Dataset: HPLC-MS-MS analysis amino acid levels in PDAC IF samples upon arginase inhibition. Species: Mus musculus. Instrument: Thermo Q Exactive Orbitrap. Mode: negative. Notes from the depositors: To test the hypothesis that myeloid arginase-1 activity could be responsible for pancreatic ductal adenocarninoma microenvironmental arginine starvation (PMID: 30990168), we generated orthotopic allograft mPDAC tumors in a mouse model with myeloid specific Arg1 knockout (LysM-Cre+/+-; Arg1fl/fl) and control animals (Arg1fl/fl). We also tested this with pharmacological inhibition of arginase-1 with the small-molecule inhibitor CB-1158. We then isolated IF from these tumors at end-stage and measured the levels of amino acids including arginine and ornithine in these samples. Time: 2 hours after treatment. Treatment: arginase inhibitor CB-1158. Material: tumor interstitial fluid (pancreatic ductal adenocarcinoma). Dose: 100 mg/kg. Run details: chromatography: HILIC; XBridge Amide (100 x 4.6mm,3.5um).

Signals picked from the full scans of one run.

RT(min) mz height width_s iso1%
7.78 159.030 8.9e4 7 -
7.78 306.033 8.5e4 9 -
7.78 206.103 8.0e4 6 -
7.78 282.045 8.0e4 7 -
7.78 249.025 7.9e4 11 -
7.78 197.067 7.8e4 14 -
7.78 82.030 5.0e4 14 -
7.78 138.094 4.8e4 20 -
7.78 292.092 4.6e4 7 -
7.78 156.030 3.2e4 7 -
7.80 89.047 7.5e5 7 -
7.80 74.025 4.9e5 54 -
7.80 241.093 2.4e5 14 -
7.80 118.969 1.6e5 23 -
7.80 131.071 1.3e5 51 -
7.80 110.025 1.1e5 21 -
7.80 126.020 9.6e4 23 -
7.80 159.011 9.0e4 7 -
7.80 249.079 8.6e4 10 -
7.80 105.051 7.8e4 9 -
7.80 124.988 4.9e4 18 -
7.80 135.076 4.6e4 17 -
7.80 191.056 4.3e4 11 -
7.80 118.041 4.0e4 16 -
7.83 349.125 6.1e5 10 12
7.83 89.054 4.1e5 6 -
7.83 280.104 3.9e5 10 -
7.83 128.030 2.2e5 7 -
7.83 152.048 1.3e5 11 -
7.83 238.994 8.0e4 23 -
7.83 145.062 7.5e4 11 -
7.83 314.980 5.8e4 14 -
7.83 175.061 4.2e4 7 -
7.83 234.976 3.9e4 8 -
7.85 302.052 4.3e5 10 12
7.85 223.020 1.1e5 16 -
7.85 127.051 1.1e5 11 -
7.85 201.968 7.3e4 6 -
7.85 164.012 7.2e4 7 -
7.85 104.035 6.6e4 11 -
7.85 243.135 6.2e4 14 -
7.85 213.013 3.2e4 7 -
7.87 320.062 5.5e5 10 12
7.87 133.052 3.7e5 63 -
7.87 187.072 3.3e5 10 -
7.87 217.108 2.1e5 68 -
7.87 201.025 2.0e5 18 -
7.87 351.141 1.6e5 10 -
7.87 210.038 1.6e5 10 -
7.87 129.032 1.5e5 11 -
7.87 319.078 1.3e5 10 -
7.87 266.070 1.1e5 17 -
7.87 257.078 1.1e5 6 -
7.87 185.994 8.1e4 8 -
7.87 167.878 7.8e4 16 -
7.87 224.023 7.0e4 8 -
7.87 133.046 6.7e4 7 -
7.87 125.097 5.5e4 7 -
7.87 308.063 4.1e4 8 -
7.87 174.041 4.0e4 15 -
7.87 248.053 3.6e4 6 -
7.90 158.989 3.7e5 18 -
7.90 288.071 2.4e5 7 -
7.90 157.994 2.3e5 17 -
7.90 365.121 2.1e5 7 -
7.90 278.044 1.9e5 7 -
7.90 262.069 1.8e5 8 -
7.90 272.097 1.6e5 9 -
7.90 116.066 1.4e5 21 -
7.90 158.118 9.4e4 10 -
7.90 203.067 9.0e4 8 -
7.90 172.958 8.6e4 21 -
7.90 299.006 8.4e4 17 -
7.90 202.108 7.8e4 10 -
7.90 264.027 7.1e4 8 -
7.90 253.999 6.2e4 6 -
7.92 189.091 6.3e5 11 -
7.92 308.099 4.4e5 9 -
7.92 227.059 2.6e5 10 -
7.92 116.077 2.0e5 7 -
7.92 204.088 1.2e5 13 -
7.92 138.988 1.1e5 7 -
7.92 156.998 6.9e4 18 -
7.92 198.090 6.9e4 6 -
7.92 286.081 6.7e4 14 -
7.92 302.000 6.3e4 8 -
7.92 169.877 5.7e4 17 -
7.92 276.054 4.4e4 9 -
7.94 272.054 6.6e5 10 11
7.94 116.067 3.3e5 9 -
7.94 208.119 3.1e5 10 -
7.94 198.075 2.7e5 11 -
7.94 214.049 2.1e5 9 -
7.94 236.078 1.7e5 10 -
7.94 122.080 1.4e5 7 -
7.94 326.110 9.1e4 10 -
7.94 220.062 8.9e4 7 -
7.94 345.098 8.2e4 6 -
7.94 125.900 8.0e4 26 -
7.94 254.106 7.5e4 7 -
